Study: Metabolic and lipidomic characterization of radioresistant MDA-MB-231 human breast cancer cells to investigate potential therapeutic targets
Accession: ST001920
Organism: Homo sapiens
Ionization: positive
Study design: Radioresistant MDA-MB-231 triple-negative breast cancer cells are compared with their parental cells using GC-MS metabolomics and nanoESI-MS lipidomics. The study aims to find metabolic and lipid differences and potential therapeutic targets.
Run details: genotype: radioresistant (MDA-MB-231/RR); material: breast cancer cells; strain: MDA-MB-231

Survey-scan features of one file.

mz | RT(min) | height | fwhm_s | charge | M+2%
484.8 | 0.15 | 2.1e4 | 2 | - | -
735.5 | 0.15 | 1.8e4 | 6 | - | -
567.0 | 0.15 | 1.8e4 | 4 | - | -
795.5 | 0.15 | 1.7e4 | 1 | - | -
592.3 | 0.15 | 3.2e4 | 5 | - | -
733.7 | 0.15 | 2.8e4 | 1 | - | -
815.9 | 0.15 | 2.4e4 | 2 | - | -
686.2 | 0.15 | 1.8e4 | 7 | - | -
684.5 | 0.15 | 1.7e4 | 3 | - | -
960.1 | 0.15 | 1.6e4 | 3 | - | -
579.6 | 0.15 | 3.1e4 | 6 | - | -
834.9 | 0.15 | 2.9e4 | 6 | - | -
532.2 | 0.15 | 2.9e4 | 7 | - | -
577.7 | 0.15 | 2.8e4 | 5 | - | -
1014.7 | 0.15 | 2.0e4 | 1 | - | -
686.0 | 0.15 | 1.9e4 | 7 | - | -
611.8 | 0.16 | 2.8e4 | 6 | - | -
744.5 | 0.16 | 2.8e4 | 1 | - | -
791.3 | 0.16 | 2.0e4 | 4 | - | -
597.7 | 0.16 | 1.8e4 | 5 | - | -
705.5 | 0.16 | 1.8e4 | 2 | - | -
643.6 | 0.16 | 1.7e4 | 4 | - | -
724.4 | 0.16 | 1.7e4 | 1 | - | -
592.2 | 0.16 | 3.5e4 | 2 | - | -
895.2 | 0.16 | 2.7e4 | 9 | - | -
834.9 | 0.16 | 2.6e4 | 12 | - | -
1019.8 | 0.16 | 2.0e4 | 4 | - | -
688.5 | 0.16 | 2.0e4 | 5 | - | -
1040.5 | 0.16 | 2.0e4 | 1 | - | -
671.1 | 0.16 | 1.8e4 | 3 | - | -
807.4 | 0.16 | 1.7e4 | 5 | - | -
734.6 | 0.16 | 3.3e4 | 2 | - | -
1037.6 | 0.16 | 3.2e4 | 1 | 1 | -
774.4 | 0.16 | 3.1e4 | 1 | - | -
816.0 | 0.16 | 3.0e4 | 6 | - | -
606.5 | 0.16 | 2.4e4 | 3 | - | -
504.6 | 0.16 | 2.2e4 | 6 | - | -
1156.5 | 0.16 | 2.0e4 | 1 | - | -
536.9 | 0.16 | 1.9e4 | 4 | - | -
805.7 | 0.16 | 1.8e4 | 1 | - | -
1038.3 | 0.16 | 1.6e4 | 1 | - | -
1169.4 | 0.16 | 2.1e4 | 5 | - | -
850.4 | 0.16 | 2.0e4 | 2 | - | -
808.3 | 0.16 | 1.9e4 | 2 | - | -
1071.4 | 0.16 | 1.9e4 | 1 | - | -
794.4 | 0.16 | 1.8e4 | 8 | - | -
535.1 | 0.16 | 1.7e4 | 9 | - | -
638.9 | 0.16 | 1.7e4 | 1 | - | -
826.4 | 0.16 | 2.1e4 | 3 | 1 | -
630.8 | 0.16 | 2.0e4 | 3 | - | -
582.9 | 0.16 | 1.8e4 | 6 | - | -
1042.4 | 0.16 | 1.7e4 | 2 | - | -
641.0 | 0.17 | 3.1e4 | 7 | - | -
685.0 | 0.17 | 2.5e4 | 9 | - | -
683.9 | 0.17 | 2.2e4 | 1 | - | -
691.1 | 0.17 | 1.8e4 | 2 | - | -
783.1 | 0.17 | 1.8e4 | 1 | - | -
706.5 | 0.17 | 2.9e4 | 10 | - | -
485.0 | 0.17 | 2.1e4 | 5 | - | -
1008.7 | 0.17 | 2.0e4 | 2 | - | -
532.4 | 0.17 | 1.9e4 | 1 | - | -
750.3 | 0.17 | 1.8e4 | 2 | - | -
508.3 | 0.17 | 1.8e4 | 1 | - | -
718.4 | 0.17 | 2.8e4 | 10 | - | -
607.3 | 0.17 | 2.6e4 | 2 | - | -
692.4 | 0.17 | 2.1e4 | 1 | - | -
622.5 | 0.17 | 2.0e4 | 7 | - | -
986.9 | 0.17 | 1.9e4 | 3 | - | -
1033.1 | 0.17 | 1.9e4 | 5 | - | -
1034.5 | 0.17 | 1.9e4 | 7 | - | -
1037.9 | 0.17 | 1.9e4 | 3 | - | -
832.8 | 0.17 | 3.1e4 | 3 | - | -
986.4 | 0.17 | 2.8e4 | 8 | - | -
687.3 | 0.17 | 2.3e4 | 7 | - | -
897.1 | 0.17 | 2.2e4 | 2 | - | -
718.7 | 0.17 | 1.9e4 | 2 | - | -
844.3 | 0.17 | 1.7e4 | 2 | - | -
735.3 | 0.17 | 1.7e4 | 1 | - | -
791.9 | 0.17 | 1.6e4 | 4 | - | -
508.7 | 0.18 | 3.3e4 | 2 | 1 | -
773.3 | 0.18 | 2.6e4 | 1 | - | -
752.6 | 0.18 | 2.0e4 | 1 | - | -
641.6 | 0.18 | 2.0e4 | 2 | - | -
791.2 | 0.18 | 2.0e4 | 6 | - | -
703.9 | 0.18 | 1.8e4 | 2 | - | -
777.5 | 0.18 | 1.8e4 | 2 | - | -
733.6 | 0.18 | 3.5e4 | 1 | - | -
575.7 | 0.18 | 2.4e4 | 6 | - | -
1037.3 | 0.18 | 2.4e4 | 4 | - | -
684.0 | 0.18 | 2.3e4 | 7 | - | -
832.0 | 0.18 | 2.3e4 | 7 | - | -
782.1 | 0.18 | 1.8e4 | 2 | - | -
467.2 | 0.18 | 1.8e4 | 3 | - | -
685.3 | 0.18 | 1.8e4 | 2 | - | -
798.7 | 0.18 | 2.6e4 | 3 | - | -
806.5 | 0.18 | 2.5e4 | 10 | - | -
808.6 | 0.18 | 2.5e4 | 10 | - | -
704.5 | 0.18 | 2.4e4 | 6 | - | -
796.0 | 0.18 | 2.4e4 | 3 | - | -
823.7 | 0.18 | 1.9e4 | 3 | - | -
